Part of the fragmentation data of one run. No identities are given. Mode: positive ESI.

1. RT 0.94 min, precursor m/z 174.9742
mass/charge & Intensity % \\
78.9816 & 16 \\
90.8961 & 13 \\
106.9937 & 18 \\
116.0009 & 13 \\
116.9793 & 16 \\
117.0344 & 15 \\
120.9564 & 14 \\
124.0029 & 13 \\
125.9698 & 16 \\
133.8771 & 16 \\
133.9759 & 31 \\
134.0198 & 16 \\
138.9553 & 31 \\
139.9620 & 13 \\
140.9576 & 16 \\
141.0719 & 14 \\
142.9838 & 27 \\
156.9622 & 93 \\
157.9743 & 16 \\
158.9644 & 16 \\
172.8614 & 16 \\
174.9740 & 100 \\

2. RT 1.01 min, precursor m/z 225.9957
mass/charge & Intensity % \\
92.0598 & 14 \\
104.9590 & 14 \\
120.9527 & 32 \\
134.9420 & 27 \\
137.9864 & 14 \\
138.9654 & 42 \\
141.9754 & 14 \\
145.0092 & 15 \\
156.9758 & 45 \\
166.9605 & 26 \\
174.0632 & 14 \\
174.9858 & 100 \\
178.9066 & 14 \\
184.9683 & 48 \\
190.9265 & 19 \\
191.9500 & 14 \\
196.9254 & 14 \\
200.9433 & 13 \\
201.9676 & 16 \\
202.9491 & 19 \\
202.9840 & 19 \\
204.9506 & 15 \\

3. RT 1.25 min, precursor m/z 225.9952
mass/charge & Intensity % \\
93.0332 & 11 \\
109.0656 & 12 \\
120.9556 & 22 \\
127.9364 & 12 \\
128.0220 & 14 \\
138.9635 & 61 \\
139.9617 & 10 \\
144.9971 & 13 \\
148.9481 & 16 \\
156.9744 & 60 \\
163.9413 & 11 \\
163.9642 & 13 \\
166.9602 & 20 \\
168.9237 & 11 \\
174.9862 & 100 \\
175.9830 & 17 \\
176.9829 & 12 \\
184.9712 & 14 \\
188.0586 & 12 \\
200.9461 & 11 \\
201.9788 & 11 \\
212.9398 & 11 \\

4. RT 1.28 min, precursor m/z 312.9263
mass/charge & Intensity % \\
80.1020 & 13 \\
105.0344 & 11 \\
154.9456 & 9 \\
164.9151 & 10 \\
174.9008 & 8 \\
190.9182 & 8 \\
192.9423 & 10 \\
197.0314 & 9 \\
218.8770 & 8 \\
221.1002 & 10 \\
248.8991 & 16 \\
254.9287 & 10 \\
258.9012 & 17 \\
260.9253 & 10 \\
272.9298 & 8 \\
276.9070 & 21 \\
278.9115 & 14 \\
286.8956 & 10 \\
294.9186 & 100 \\
295.9133 & 12 \\
295.9496 & 9 \\
312.9266 & 24 \\

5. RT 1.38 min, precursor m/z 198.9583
mass/charge & Intensity % \\
88.9788 & 11 \\
96.9390 & 15 \\
106.9932 & 10 \\
120.9528 & 28 \\
125.0161 & 17 \\
135.0017 & 11 \\
138.9586 & 48 \\
138.9923 & 15 \\
140.9601 & 26 \\
141.9587 & 12 \\
148.9578 & 11 \\
150.9540 & 16 \\
156.9709 & 80 \\
157.1034 & 11 \\
157.9736 & 16 \\
158.9699 & 59 \\
168.9280 & 12 \\
174.9809 & 100 \\
176.9799 & 44 \\
178.9889 & 11 \\
192.9874 & 13 \\
194.9107 & 11 \\

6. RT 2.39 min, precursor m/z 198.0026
mass/charge & Intensity % \\
84.9636 & 8 \\
96.9468 & 7 \\
102.0567 & 8 \\
105.9818 & 10 \\
120.9531 & 42 \\
120.9733 & 11 \\
122.9469 & 8 \\
138.9530 & 11 \\
138.9610 & 35 \\
139.9517 & 9 \\
140.9595 & 15 \\
141.0223 & 8 \\
156.9642 & 61 \\
158.9709 & 22 \\
165.0657 & 8 \\
165.9276 & 8 \\
170.9598 & 13 \\
174.9806 & 100 \\
176.9822 & 31 \\
192.9787 & 9 \\
193.9849 & 8 \\
194.9927 & 14 \\

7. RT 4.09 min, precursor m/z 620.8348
mass/charge & Intensity % \\
125.9896 & 9 \\
269.9327 & 7 \\
289.9430 & 11 \\
329.9536 & 14 \\
331.9524 & 8 \\
333.9506 & 9 \\
349.9610 & 8 \\
351.9596 & 15 \\
353.9491 & 10 \\
373.9662 & 8 \\
391.9727 & 10 \\
393.9687 & 28 \\
395.9703 & 9 \\
413.9786 & 19 \\
415.9743 & 15 \\
455.9854 & 15 \\
457.9841 & 9 \\
475.9924 & 19 \\
477.9908 & 44 \\
540.0062 & 100 \\
541.0007 & 12 \\
558.0184 & 27 \\

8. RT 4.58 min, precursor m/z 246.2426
mass/charge & Intensity % \\
106.0846 & 10 \\
109.0263 & 11 \\
113.9674 & 10 \\
121.0631 & 11 \\
124.0862 & 21 \\
124.9946 & 11 \\
125.9365 & 10 \\
141.9589 & 10 \\
144.9422 & 11 \\
152.1131 & 13 \\
155.9236 & 11 \\
166.0712 & 11 \\
184.2135 & 11 \\
191.9113 & 11 \\
194.9088 & 18 \\
200.9462 & 10 \\
212.9164 & 22 \\
222.9280 & 23 \\
223.8193 & 11 \\
228.2296 & 46 \\
230.9291 & 23 \\
246.2463 & 100 \\

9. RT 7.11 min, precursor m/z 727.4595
mass/charge & Intensity % \\
49.9062 & 4 \\
107.0489 & 5 \\
234.9801 & 4 \\
252.7594 & 5 \\
301.1331 & 4 \\
401.9320 & 4 \\
437.2038 & 5 \\
458.8125 & 4 \\
474.8118 & 4 \\
475.0414 & 5 \\
509.3353 & 5 \\
525.7833 & 4 \\
555.4227 & 5 \\
562.2034 & 5 \\
570.2325 & 7 \\
583.7731 & 5 \\
594.2764 & 4 \\
608.9333 & 6 \\
612.7853 & 4 \\
628.7735 & 5 \\
696.6202 & 6 \\
727.4590 & 100 \\

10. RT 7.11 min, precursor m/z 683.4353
mass/charge & Intensity % \\
98.9222 & 4 \\
214.1154 & 3 \\
267.0974 & 3 \\
313.2156 & 3 \\
347.1971 & 3 \\
404.1830 & 4 \\
419.8427 & 3 \\
426.2211 & 3 \\
464.3354 & 3 \\
482.7804 & 3 \\
486.8603 & 3 \\
493.7934 & 4 \\
497.8126 & 3 \\
506.3203 & 4 \\
507.3407 & 4 \\
543.7436 & 4 \\
557.2792 & 3 \\
560.7903 & 3 \\
637.7481 & 3 \\
640.2557 & 4 \\
648.2685 & 4 \\
683.4327 & 100 \\

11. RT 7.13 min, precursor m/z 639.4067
mass/charge & Intensity % \\
142.0609 & 3 \\
199.0943 & 3 \\
263.0873 & 3 \\
289.0688 & 3 \\
294.1268 & 3 \\
321.2354 & 4 \\
333.1567 & 4 \\
339.2337 & 6 \\
357.2255 & 5 \\
358.2332 & 3 \\
362.8603 & 4 \\
405.8556 & 4 \\
412.8177 & 3 \\
437.2000 & 3 \\
439.8601 & 4 \\
490.9486 & 4 \\
507.9324 & 4 \\
517.3936 & 4 \\
531.3413 & 5 \\
572.7596 & 3 \\
609.7631 & 3 \\
639.4074 & 100 \\

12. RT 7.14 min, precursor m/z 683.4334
mass/charge & Intensity % \\
136.9588 & 6 \\
145.1004 & 6 \\
271.1578 & 6 \\
293.1832 & 7 \\
324.2531 & 6 \\
350.8965 & 8 \\
392.3571 & 7 \\
405.3592 & 7 \\
439.3225 & 6 \\
439.8226 & 8 \\
454.2770 & 8 \\
469.8911 & 6 \\
470.3351 & 7 \\
477.7841 & 6 \\
510.8263 & 6 \\
552.7555 & 6 \\
560.7672 & 6 \\
562.7319 & 7 \\
565.2341 & 9 \\
621.6559 & 6 \\
681.4100 & 6 \\
683.4349 & 100 \\

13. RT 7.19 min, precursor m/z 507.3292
mass/charge & Intensity % \\
107.0324 & 6 \\
113.9865 & 7 \\
156.0738 & 7 \\
188.0943 & 8 \\
227.1290 & 7 \\
247.2588 & 7 \\
259.9367 & 7 \\
262.9195 & 8 \\
314.8890 & 6 \\
365.1972 & 7 \\
381.1868 & 14 \\
391.7976 & 6 \\
392.8740 & 7 \\
393.1803 & 7 \\
401.8524 & 6 \\
435.8623 & 6 \\
442.3691 & 6 \\
459.1898 & 6 \\
470.0977 & 7 \\
487.2336 & 7 \\
505.3457 & 6 \\
507.3286 & 100 \\

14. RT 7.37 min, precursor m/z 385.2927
mass/charge & Intensity % \\
84.0571 & 10 \\
135.1154 & 10 \\
135.9950 & 10 \\
185.1425 & 9 \\
189.0226 & 9 \\
218.1633 & 11 \\
220.1292 & 10 \\
231.0294 & 10 \\
257.0698 & 11 \\
260.8510 & 9 \\
289.1837 & 9 \\
292.1357 & 9 \\
301.9203 & 10 \\
324.3285 & 14 \\
327.2292 & 16 \\
329.1938 & 10 \\
332.9012 & 10 \\
339.2241 & 27 \\
355.2107 & 10 \\
373.8796 & 9 \\
382.4695 & 12 \\
385.2922 & 100 \\

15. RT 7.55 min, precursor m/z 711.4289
mass/charge & Intensity % \\
195.0972 & 9 \\
231.1443 & 8 \\
244.9325 & 8 \\
248.1976 & 8 \\
322.8264 & 9 \\
325.1737 & 8 \\
371.2245 & 8 \\
372.2325 & 10 \\
392.8499 & 8 \\
434.4070 & 11 \\
451.4088 & 8 \\
472.3074 & 10 \\
501.7149 & 8 \\
524.2759 & 8 \\
533.2997 & 8 \\
566.7832 & 8 \\
606.7576 & 11 \\
642.3957 & 8 \\
643.9031 & 8 \\
644.9532 & 9 \\
646.9435 & 8 \\
711.4276 & 100 \\

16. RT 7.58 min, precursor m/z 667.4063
mass/charge & Intensity % \\
139.0747 & 9 \\
179.0425 & 9 \\
196.9760 & 7 \\
226.8994 & 8 \\
297.1895 & 7 \\
302.9230 & 8 \\
351.1907 & 7 \\
351.9586 & 7 \\
360.1622 & 8 \\
369.1896 & 9 \\
395.8616 & 8 \\
403.0770 & 11 \\
443.8466 & 9 \\
460.2410 & 7 \\
467.3908 & 7 \\
497.2410 & 7 \\
500.5000 & 10 \\
509.9729 & 7 \\
514.8104 & 8 \\
540.9292 & 8 \\
581.2930 & 7 \\
667.4024 & 100 \\

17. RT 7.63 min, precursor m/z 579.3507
mass/charge & Intensity % \\
139.0793 & 7 \\
145.9037 & 5 \\
185.0775 & 7 \\
248.1036 & 6 \\
256.8435 & 5 \\
291.2426 & 5 \\
295.2016 & 5 \\
301.1420 & 15 \\
307.1621 & 6 \\
325.2668 & 7 \\
327.2309 & 8 \\
330.8856 & 6 \\
359.8716 & 7 \\
381.8632 & 6 \\
386.1600 & 5 \\
422.9442 & 6 \\
423.8400 & 6 \\
493.2312 & 6 \\
513.9850 & 5 \\
560.2209 & 6 \\
577.4073 & 5 \\
579.3519 & 100 \\

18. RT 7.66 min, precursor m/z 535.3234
mass/charge & Intensity % \\
179.1091 & 10 \\
196.0202 & 11 \\
222.9135 & 10 \\
240.9170 & 14 \\
240.9386 & 11 \\
276.9961 & 10 \\
287.1051 & 11 \\
343.2276 & 10 \\
344.8159 & 11 \\
350.7960 & 10 \\
352.3466 & 11 \\
355.1641 & 13 \\
366.4103 & 10 \\
380.8424 & 11 \\
392.3493 & 10 \\
394.8771 & 11 \\
423.1652 & 10 \\
449.2110 & 10 \\
449.3458 & 12 \\
460.7956 & 12 \\
504.6536 & 11 \\
535.3273 & 100 \\

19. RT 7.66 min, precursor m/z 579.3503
mass/charge & Intensity % \\
66.0860 & 11 \\
105.0326 & 18 \\
125.0258 & 13 \\
222.9105 & 18 \\
232.0761 & 12 \\
240.9263 & 14 \\
285.1782 & 15 \\
301.1409 & 33 \\
302.1477 & 12 \\
305.2108 & 13 \\
316.1604 & 14 \\
320.3879 & 15 \\
359.1594 & 15 \\
367.3051 & 12 \\
396.3562 & 12 \\
405.2511 & 12 \\
407.8445 & 13 \\
427.1412 & 13 \\
456.1305 & 16 \\
576.4252 & 27 \\
577.4114 & 21 \\
579.3510 & 100 \\

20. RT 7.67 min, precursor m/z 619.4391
mass/charge & Intensity % \\
125.9905 & 15 \\
188.0089 & 15 \\
208.9701 & 13 \\
247.9383 & 17 \\
267.9406 & 15 \\
331.9526 & 23 \\
351.9565 & 15 \\
353.9529 & 22 \\
354.9324 & 13 \\
393.9674 & 41 \\
395.9795 & 18 \\
413.9811 & 33 \\
415.9696 & 14 \\
435.9788 & 16 \\
455.9901 & 35 \\
457.9806 & 17 \\
475.9926 & 40 \\
477.9878 & 48 \\
540.0070 & 100 \\
558.0156 & 24 \\
558.0900 & 14 \\
619.4382 & 67 \\

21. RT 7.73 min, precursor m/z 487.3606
mass/charge & Intensity % \\
98.9756 & 9 \\
148.0026 & 9 \\
158.9655 & 11 \\
161.1334 & 9 \\
192.1069 & 9 \\
215.1434 & 9 \\
220.9408 & 9 \\
222.9200 & 9 \\
240.9216 & 10 \\
300.8537 & 10 \\
313.3703 & 11 \\
333.2129 & 9 \\
338.1847 & 10 \\
352.8875 & 10 \\
356.8495 & 9 \\
365.0299 & 9 \\
372.8729 & 9 \\
380.8443 & 10 \\
390.3589 & 9 \\
394.8256 & 9 \\
444.7764 & 12 \\
487.3604 & 100 \\

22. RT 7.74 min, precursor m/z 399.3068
mass/charge & Intensity % \\
108.0902 & 11 \\
142.9436 & 8 \\
166.0866 & 7 \\
173.0236 & 8 \\
185.0449 & 8 \\
209.0924 & 6 \\
220.9113 & 7 \\
227.1058 & 7 \\
252.8636 & 7 \\
261.0467 & 7 \\
265.1903 & 6 \\
268.2584 & 8 \\
274.9351 & 7 \\
283.9739 & 6 \\
288.9671 & 8 \\
303.1822 & 8 \\
329.8857 & 10 \\
362.2246 & 7 \\
365.1514 & 7 \\
379.3149 & 6 \\
381.3136 & 9 \\
399.3046 & 100 \\

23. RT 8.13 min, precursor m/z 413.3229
mass/charge & Intensity % \\
135.0807 & 16 \\
140.0704 & 11 \\
142.9460 & 15 \\
143.9794 & 10 \\
186.0171 & 12 \\
193.1306 & 11 \\
230.1237 & 12 \\
234.0668 & 10 \\
238.9707 & 11 \\
273.0497 & 13 \\
285.2216 & 11 \\
300.8863 & 11 \\
302.9331 & 11 \\
313.1938 & 11 \\
321.2004 & 11 \\
327.2272 & 11 \\
361.2833 & 11 \\
371.2548 & 11 \\
372.0213 & 12 \\
398.8293 & 11 \\
411.2997 & 21 \\
413.3218 & 100 \\

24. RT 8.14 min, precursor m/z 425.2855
mass/charge & Intensity % \\
134.1028 & 8 \\
137.0308 & 9 \\
144.1488 & 9 \\
170.0218 & 9 \\
177.0900 & 10 \\
200.9323 & 8 \\
222.9099 & 14 \\
240.9206 & 10 \\
241.9183 & 8 \\
261.2202 & 9 \\
266.8927 & 8 \\
313.3422 & 10 \\
316.2309 & 10 \\
324.3170 & 11 \\
331.2129 & 10 \\
335.2337 & 10 \\
342.8395 & 13 \\
356.1961 & 8 \\
381.3349 & 8 \\
382.8270 & 9 \\
410.2605 & 9 \\
425.2868 & 100 \\

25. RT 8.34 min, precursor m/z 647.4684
mass/charge & Intensity % \\
240.9168 & 18 \\
244.9321 & 8 \\
264.1135 & 8 \\
280.9105 & 7 \\
289.2478 & 10 \\
295.1776 & 8 \\
298.0913 & 7 \\
326.2068 & 9 \\
327.2185 & 7 \\
351.2533 & 8 \\
352.2456 & 7 \\
352.8465 & 7 \\
370.8604 & 8 \\
411.6630 & 7 \\
441.8592 & 9 \\
490.8161 & 12 \\
518.7778 & 8 \\
537.1254 & 7 \\
626.4726 & 8 \\
644.0002 & 10 \\
645.3665 & 8 \\
647.4700 & 100 \\

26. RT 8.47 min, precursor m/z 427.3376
mass/charge & Intensity % \\
90.9790 & 9 \\
142.9673 & 8 \\
152.9995 & 9 \\
156.0415 & 8 \\
157.0291 & 11 \\
158.9644 & 17 \\
159.1259 & 10 \\
178.7977 & 9 \\
184.8827 & 9 \\
210.0882 & 9 \\
220.9349 & 8 \\
229.1596 & 9 \\
231.2891 & 12 \\
298.0878 & 8 \\
316.2626 & 10 \\
324.3178 & 15 \\
326.2748 & 9 \\
339.2567 & 9 \\
359.1967 & 8 \\
379.2626 & 9 \\
425.3480 & 9 \\
427.3376 & 100 \\

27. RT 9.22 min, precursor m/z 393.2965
mass/charge & Intensity % \\
94.0736 & 11 \\
121.0325 & 12 \\
137.1378 & 11 \\
145.0643 & 10 \\
146.0933 & 9 \\
149.0237 & 100 \\
150.0264 & 17 \\
167.0289 & 17 \\
169.2139 & 9 \\
185.9031 & 10 \\
188.0479 & 10 \\
196.1034 & 11 \\
206.1184 & 9 \\
247.0305 & 10 \\
295.1399 & 8 \\
300.2092 & 10 \\
307.1515 & 8 \\
319.1397 & 9 \\
325.1590 & 9 \\
325.2092 & 8 \\
347.2969 & 16 \\
393.2974 & 22 \\

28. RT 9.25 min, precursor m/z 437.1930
mass/charge & Intensity % \\
149.0177 & 29 \\
158.9630 & 33 \\
162.9018 & 25 \\
170.0555 & 23 \\
184.8902 & 65 \\
185.2018 & 24 \\
214.2509 & 26 \\
231.0927 & 24 \\
238.8877 & 22 \\
242.2884 & 28 \\
255.0560 & 24 \\
262.8614 & 24 \\
270.3233 & 24 \\
293.2442 & 29 \\
302.1447 & 29 \\
337.2385 & 22 \\
342.9319 & 28 \\
372.2245 & 23 \\
396.1263 & 24 \\
409.2986 & 23 \\
435.3284 & 30 \\
437.1972 & 100 \\

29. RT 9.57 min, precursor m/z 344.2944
mass/charge & Intensity % \\
82.9416 & 15 \\
107.0859 & 13 \\
157.0815 & 13 \\
179.1514 & 18 \\
184.8909 & 17 \\
209.1068 & 12 \\
222.1037 & 13 \\
222.9043 & 11 \\
223.1329 & 10 \\
230.1598 & 14 \\
235.1691 & 17 \\
253.0945 & 11 \\
283.1223 & 14 \\
283.2643 & 13 \\
297.1748 & 13 \\
303.1338 & 12 \\
303.1788 & 18 \\
317.2073 & 12 \\
328.2686 & 19 \\
329.2682 & 20 \\
342.2328 & 13 \\
344.2953 & 100 \\

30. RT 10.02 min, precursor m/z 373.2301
mass/charge & Intensity % \\
91.0517 & 66 \\
142.1769 & 45 \\
166.0969 & 65 \\
202.1203 & 54 \\
230.1598 & 51 \\
237.2895 & 58 \\
245.1626 & 62 \\
251.1785 & 52 \\
258.0906 & 51 \\
276.8966 & 50 \\
315.1818 & 49 \\
325.1663 & 56 \\
325.2137 & 83 \\
327.1938 & 48 \\
327.2271 & 59 \\
330.2521 & 67 \\
332.1506 & 53 \\
341.2736 & 46 \\
344.3211 & 58 \\
357.3001 & 51 \\
371.1614 & 45 \\
371.2184 & 100 \\

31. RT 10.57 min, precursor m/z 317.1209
mass/charge & Intensity % \\
105.0713 & 11 \\
109.1033 & 12 \\
133.0736 & 9 \\
133.9787 & 9 \\
144.0917 & 13 \\
147.1166 & 10 \\
149.0956 & 9 \\
150.0851 & 11 \\
167.0824 & 9 \\
179.1118 & 11 \\
183.0603 & 13 \\
213.1075 & 8 \\
219.1747 & 14 \\
237.1092 & 10 \\
247.0903 & 12 \\
247.1653 & 8 \\
257.1465 & 10 \\
257.1847 & 9 \\
293.9668 & 13 \\
315.1472 & 18 \\
315.1888 & 11 \\
317.1185 & 100 \\

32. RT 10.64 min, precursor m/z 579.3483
mass/charge & Intensity % \\
145.8195 & 12 \\
165.8868 & 12 \\
180.8370 & 14 \\
183.0626 & 11 \\
206.9906 & 13 \\
211.0286 & 13 \\
236.9986 & 13 \\
240.9630 & 11 \\
251.0177 & 12 \\
283.9706 & 13 \\
299.1905 & 12 \\
315.1884 & 12 \\
326.2102 & 12 \\
327.2274 & 13 \\
328.2311 & 18 \\
343.2276 & 14 \\
414.2037 & 14 \\
437.1246 & 12 \\
443.1363 & 12 \\
469.0506 & 12 \\
509.7523 & 12 \\
579.3450 & 100 \\

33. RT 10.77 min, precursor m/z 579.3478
mass/charge & Intensity % \\
90.9777 & 16 \\
169.0639 & 13 \\
184.0268 & 10 \\
194.0072 & 13 \\
238.9551 & 15 \\
261.0338 & 11 \\
265.8867 & 12 \\
269.9247 & 11 \\
315.1881 & 13 \\
327.2330 & 31 \\
328.2335 & 15 \\
343.2194 & 19 \\
344.2361 & 14 \\
345.0702 & 12 \\
360.1655 & 11 \\
373.2428 & 20 \\
443.1133 & 10 \\
474.0927 & 11 \\
507.4926 & 10 \\
533.3311 & 11 \\
545.0095 & 14 \\
579.3481 & 100 \\

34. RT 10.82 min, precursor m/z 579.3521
mass/charge & Intensity % \\
146.9984 & 7 \\
158.9673 & 11 \\
172.0369 & 6 \\
193.0479 & 6 \\
215.0709 & 12 \\
217.0806 & 9 \\
221.0033 & 8 \\
228.1770 & 6 \\
230.8090 & 8 \\
238.9587 & 9 \\
259.9818 & 9 \\
304.9506 & 9 \\
305.0339 & 6 \\
315.1858 & 9 \\
327.2283 & 15 \\
328.2284 & 7 \\
343.2174 & 7 \\
343.2748 & 7 \\
353.2391 & 6 \\
354.9786 & 8 \\
370.0956 & 7 \\
579.3525 & 100 \\

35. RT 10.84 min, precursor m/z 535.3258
mass/charge & Intensity % \\
135.0002 & 10 \\
153.0541 & 11 \\
155.0304 & 10 \\
162.9974 & 40 \\
172.0345 & 12 \\
183.0686 & 23 \\
184.0759 & 12 \\
205.0139 & 10 \\
228.0932 & 10 \\
235.9447 & 11 \\
244.0129 & 11 \\
284.8062 & 10 \\
325.2101 & 10 \\
336.0795 & 10 \\
343.2233 & 11 \\
344.2264 & 10 \\
399.2180 & 11 \\
426.8000 & 10 \\
491.2534 & 10 \\
495.3198 & 12 \\
532.3875 & 10 \\
535.3265 & 100 \\

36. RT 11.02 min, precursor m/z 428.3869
mass/charge & Intensity % \\
90.9749 & 7 \\
94.1220 & 7 \\
111.1164 & 8 \\
132.9958 & 6 \\
158.9636 & 34 \\
163.0345 & 6 \\
181.0193 & 6 \\
184.8886 & 7 \\
189.0119 & 7 \\
217.0757 & 6 \\
226.9536 & 6 \\
227.0599 & 6 \\
255.0566 & 6 \\
259.1814 & 6 \\
269.1389 & 7 \\
316.1892 & 9 \\
327.2228 & 6 \\
361.2350 & 6 \\
367.1609 & 7 \\
374.3263 & 6 \\
380.2612 & 7 \\
428.3906 & 100 \\

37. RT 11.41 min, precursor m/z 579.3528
mass/charge & Intensity % \\
131.0090 & 10 \\
166.0925 & 8 \\
197.0353 & 10 \\
199.0584 & 10 \\
213.9041 & 11 \\
233.1169 & 9 \\
253.1052 & 9 \\
275.0188 & 9 \\
315.1479 & 13 \\
315.1902 & 9 \\
327.2291 & 15 \\
328.2267 & 10 \\
343.2132 & 9 \\
345.2099 & 9 \\
345.2418 & 10 \\
373.2314 & 19 \\
412.1489 & 10 \\
438.3412 & 10 \\
443.0444 & 12 \\
513.0951 & 9 \\
577.3674 & 10 \\
579.3538 & 100 \\

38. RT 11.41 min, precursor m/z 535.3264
mass/charge & Intensity % \\
98.8989 & 9 \\
158.9659 & 7 \\
162.9982 & 14 \\
169.0415 & 8 \\
172.0531 & 10 \\
173.1081 & 8 \\
184.9811 & 9 \\
191.0372 & 8 \\
235.0848 & 7 \\
273.1067 & 8 \\
301.2103 & 10 \\
311.3866 & 8 \\
330.2094 & 8 \\
342.2049 & 8 \\
363.2070 & 10 \\
401.2366 & 8 \\
403.2021 & 10 \\
464.3417 & 8 \\
505.2853 & 8 \\
517.1151 & 9 \\
532.3976 & 8 \\
535.3255 & 100 \\

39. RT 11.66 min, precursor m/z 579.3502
mass/charge & Intensity % \\
90.9911 & 10 \\
155.0300 & 12 \\
177.0186 & 9 \\
191.0009 & 15 \\
201.0168 & 11 \\
216.0952 & 9 \\
233.0673 & 11 \\
247.0244 & 10 \\
262.8644 & 9 \\
278.1120 & 10 \\
298.0158 & 9 \\
303.0023 & 11 \\
328.2259 & 17 \\
329.2369 & 10 \\
343.2191 & 23 \\
358.1201 & 11 \\
378.2279 & 9 \\
413.2818 & 11 \\
441.3077 & 10 \\
445.0575 & 9 \\
473.1629 & 13 \\
579.3461 & 100 \\

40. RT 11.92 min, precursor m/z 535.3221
mass/charge & Intensity % \\
113.1352 & 13 \\
148.9793 & 11 \\
171.0425 & 11 \\
180.9258 & 11 \\
212.8990 & 11 \\
226.9508 & 11 \\
246.1074 & 10 \\
249.7980 & 10 \\
274.1290 & 12 \\
301.2110 & 12 \\
305.0934 & 10 \\
329.0647 & 10 \\
371.0070 & 10 \\
371.1410 & 10 \\
381.7926 & 11 \\
397.1529 & 11 \\
397.2440 & 17 \\
409.2315 & 11 \\
419.8602 & 13 \\
491.2580 & 10 \\
531.3103 & 11 \\
535.3243 & 100 \\

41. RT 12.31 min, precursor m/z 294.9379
mass/charge & Intensity % \\
90.9784 & 10 \\
99.9726 & 9 \\
100.9549 & 7 \\
108.0827 & 11 \\
115.9635 & 100 \\
116.9711 & 10 \\
117.9588 & 42 \\
119.9545 & 15 \\
120.9600 & 7 \\
126.9667 & 7 \\
128.9613 & 7 \\
133.9723 & 7 \\
135.9713 & 7 \\
152.9941 & 7 \\
158.9657 & 28 \\
172.0882 & 7 \\
205.1522 & 7 \\
211.9419 & 14 \\
224.2323 & 8 \\
226.2192 & 8 \\
252.1553 & 7 \\
293.1990 & 7 \\

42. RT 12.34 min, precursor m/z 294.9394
mass/charge & Intensity % \\
76.9331 & 8 \\
90.9767 & 11 \\
97.9555 & 10 \\
115.9630 & 100 \\
117.9402 & 10 \\
117.9599 & 77 \\
119.9544 & 38 \\
121.9548 & 9 \\
122.0580 & 9 \\
126.9685 & 8 \\
133.9740 & 18 \\
159.9719 & 8 \\
161.9695 & 8 \\
172.0885 & 8 \\
211.9447 & 8 \\
213.9450 & 9 \\
231.9487 & 9 \\
251.1717 & 8 \\
262.2553 & 9 \\
292.2811 & 10 \\
293.1790 & 10 \\
293.2437 & 9 \\

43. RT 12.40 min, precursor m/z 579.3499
mass/charge & Intensity % \\
90.9776 & 10 \\
125.0656 & 8 \\
127.0364 & 9 \\
155.0274 & 8 \\
158.9604 & 9 \\
175.0315 & 8 \\
186.9861 & 9 \\
211.7771 & 8 \\
236.0569 & 8 \\
277.0420 & 8 \\
309.0635 & 9 \\
327.2228 & 20 \\
328.2287 & 8 \\
373.2386 & 15 \\
378.0458 & 10 \\
390.0249 & 8 \\
411.1461 & 11 \\
507.1432 & 12 \\
533.2942 & 9 \\
576.3514 & 8 \\
577.1057 & 8 \\
579.3474 & 100 \\

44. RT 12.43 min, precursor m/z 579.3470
mass/charge & Intensity % \\
155.0372 & 11 \\
170.0942 & 12 \\
174.9955 & 9 \\
205.0103 & 11 \\
246.1032 & 9 \\
276.1228 & 10 \\
308.9516 & 10 \\
315.1920 & 10 \\
327.2237 & 36 \\
327.2699 & 9 \\
341.8757 & 11 \\
343.2312 & 15 \\
369.1888 & 9 \\
373.2326 & 13 \\
375.2640 & 9 \\
377.1186 & 11 \\
379.1732 & 9 \\
415.2033 & 9 \\
445.1575 & 11 \\
445.2498 & 9 \\
554.3680 & 10 \\
579.3510 & 100 \\

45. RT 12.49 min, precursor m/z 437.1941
mass/charge & Intensity % \\
135.0081 & 15 \\
143.0888 & 17 \\
157.0117 & 12 \\
158.9639 & 12 \\
197.0989 & 13 \\
200.0206 & 15 \\
215.0359 & 12 \\
220.9944 & 12 \\
243.2865 & 12 \\
250.1405 & 13 \\
255.0595 & 17 \\
256.0606 & 15 \\
273.0960 & 14 \\
302.2143 & 12 \\
303.1657 & 13 \\
304.2671 & 13 \\
327.1629 & 15 \\
327.2315 & 22 \\
389.2057 & 12 \\
391.1809 & 14 \\
435.3273 & 13 \\
437.1933 & 100 \\

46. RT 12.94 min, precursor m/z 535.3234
mass/charge & Intensity % \\
126.9494 & 9 \\
158.9710 & 8 \\
162.9963 & 28 \\
184.9869 & 12 \\
197.0963 & 8 \\
199.0099 & 12 \\
226.9536 & 10 \\
234.0065 & 9 \\
247.2031 & 11 \\
255.9272 & 8 \\
256.9969 & 8 \\
260.0847 & 9 \\
263.0264 & 9 \\
271.1712 & 9 \\
301.2151 & 15 \\
302.2220 & 10 \\
326.9511 & 9 \\
339.0195 & 9 \\
351.1875 & 10 \\
366.9780 & 9 \\
367.1494 & 9 \\
535.3270 & 100 \\

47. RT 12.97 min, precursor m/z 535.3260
mass/charge & Intensity % \\
90.9770 & 19 \\
116.9951 & 12 \\
163.0028 & 13 \\
177.0194 & 12 \\
231.0999 & 11 \\
233.0077 & 11 \\
255.0594 & 12 \\
256.0615 & 12 \\
256.9211 & 11 \\
267.0661 & 14 \\
272.9853 & 15 \\
287.1149 & 11 \\
301.2193 & 12 \\
326.8225 & 11 \\
329.0401 & 13 \\
354.9915 & 11 \\
388.9991 & 11 \\
409.0473 & 11 \\
432.8233 & 13 \\
461.0749 & 12 \\
533.3149 & 11 \\
535.3254 & 100 \\

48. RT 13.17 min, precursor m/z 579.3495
mass/charge & Intensity % \\
185.8866 & 9 \\
189.1806 & 9 \\
207.0246 & 10 \\
229.0719 & 10 \\
231.0922 & 10 \\
245.0874 & 12 \\
255.0511 & 19 \\
257.1233 & 9 \\
279.0105 & 9 \\
294.9174 & 12 \\
303.1851 & 10 \\
327.2245 & 21 \\
329.2217 & 12 \\
343.2309 & 11 \\
367.0107 & 10 \\
373.2302 & 15 \\
377.1337 & 10 \\
426.4910 & 10 \\
427.1440 & 10 \\
440.9977 & 11 \\
577.3915 & 12 \\
579.3492 & 100 \\

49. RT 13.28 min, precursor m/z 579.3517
mass/charge & Intensity % \\
107.9664 & 11 \\
151.0000 & 10 \\
179.0135 & 11 \\
204.0330 & 13 \\
207.1342 & 11 \\
221.0034 & 10 \\
233.1346 & 9 \\
243.1069 & 13 \\
255.0606 & 19 \\
279.0217 & 11 \\
306.2088 & 10 \\
307.0094 & 11 \\
315.2143 & 9 \\
327.2268 & 12 \\
343.2261 & 17 \\
344.2260 & 10 \\
345.0896 & 11 \\
369.1786 & 10 \\
373.2390 & 20 \\
448.7777 & 9 \\
574.9271 & 10 \\
579.3478 & 100 \\

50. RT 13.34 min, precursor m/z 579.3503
mass/charge & Intensity % \\
107.9643 & 10 \\
171.0217 & 16 \\
207.8788 & 11 \\
212.9714 & 10 \\
246.0667 & 11 \\
255.0578 & 11 \\
271.1517 & 9 \\
287.1292 & 12 \\
301.1718 & 9 \\
315.1579 & 10 \\
319.2188 & 8 \\
327.2301 & 30 \\
343.2246 & 12 \\
353.2321 & 12 \\
373.2333 & 18 \\
375.3001 & 9 \\
413.1092 & 8 \\
425.1516 & 10 \\
445.0586 & 9 \\
476.1872 & 10 \\
514.0582 & 12 \\
579.3501 & 100 \\

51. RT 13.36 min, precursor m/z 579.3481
mass/charge & Intensity % \\
158.9705 & 10 \\
163.9059 & 10 \\
214.0774 & 10 \\
216.0981 & 10 \\
273.1909 & 12 \\
286.9701 & 10 \\
300.9779 & 11 \\
322.7580 & 9 \\
327.2309 & 20 \\
328.2241 & 10 \\
343.2243 & 22 \\
345.1591 & 11 \\
345.2034 & 11 \\
348.0199 & 11 \\
373.2320 & 16 \\
374.0255 & 12 \\
443.1509 & 10 \\
536.4257 & 11 \\
576.4045 & 9 \\
576.4688 & 10 \\
577.4597 & 10 \\
579.3484 & 100 \\

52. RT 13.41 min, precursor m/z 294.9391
mass/charge & Intensity % \\
115.9644 & 100 \\
116.9714 & 19 \\
117.9592 & 44 \\
119.9547 & 14 \\
126.9745 & 10 \\
133.9777 & 14 \\
142.1699 & 16 \\
153.9404 & 8 \\
161.9707 & 10 \\
203.0033 & 8 \\
211.9477 & 31 \\
213.0725 & 12 \\
221.1213 & 9 \\
224.0308 & 9 \\
229.9602 & 20 \\
231.9549 & 11 \\
247.1277 & 9 \\
247.9648 & 20 \\
250.1652 & 8 \\
255.2880 & 10 \\
280.1648 & 8 \\
293.1934 & 12 \\

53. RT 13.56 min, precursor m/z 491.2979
mass/charge & Intensity % \\
137.0913 & 11 \\
139.9386 & 14 \\
148.9798 & 13 \\
157.0314 & 12 \\
158.9613 & 17 \\
184.9887 & 15 \\
194.9970 & 10 \\
199.0907 & 17 \\
222.0089 & 14 \\
223.0943 & 16 \\
279.8019 & 11 \\
287.0508 & 13 \\
313.2190 & 11 \\
325.8118 & 12 \\
355.1579 & 11 \\
357.1462 & 11 \\
381.2727 & 12 \\
444.3488 & 11 \\
464.6609 & 10 \\
489.2818 & 21 \\
489.3141 & 10 \\
491.2949 & 100 \\

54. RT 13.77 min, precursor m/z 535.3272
mass/charge & Intensity % \\
93.9211 & 9 \\
116.9923 & 6 \\
162.9944 & 7 \\
211.0022 & 7 \\
225.8877 & 7 \\
245.0438 & 9 \\
290.9875 & 10 \\
302.9532 & 7 \\
312.0443 & 7 \\
327.2228 & 7 \\
331.0349 & 7 \\
334.2036 & 9 \\
340.3113 & 7 \\
341.0709 & 7 \\
347.1592 & 8 \\
368.2380 & 9 \\
371.0127 & 7 \\
373.3483 & 7 \\
402.1942 & 8 \\
409.1648 & 10 \\
417.2672 & 10 \\
535.3196 & 100 \\

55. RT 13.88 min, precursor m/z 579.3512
mass/charge & Intensity % \\
129.0724 & 8 \\
158.9605 & 7 \\
174.0371 & 9 \\
219.0596 & 7 \\
227.1007 & 7 \\
245.1159 & 8 \\
273.0679 & 7 \\
278.1915 & 10 \\
280.0115 & 7 \\
315.2100 & 6 \\
327.1912 & 8 \\
343.2196 & 8 \\
369.0861 & 7 \\
381.1175 & 7 \\
382.1582 & 7 \\
400.1325 & 7 \\
504.2691 & 6 \\
508.2724 & 8 \\
509.2454 & 6 \\
577.2715 & 8 \\
577.3401 & 7 \\
579.3495 & 100 \\

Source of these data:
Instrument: maXis
Sample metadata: method: C18 reverse phase, positive ESI LC-MS/MS; run type: blank
MassIVE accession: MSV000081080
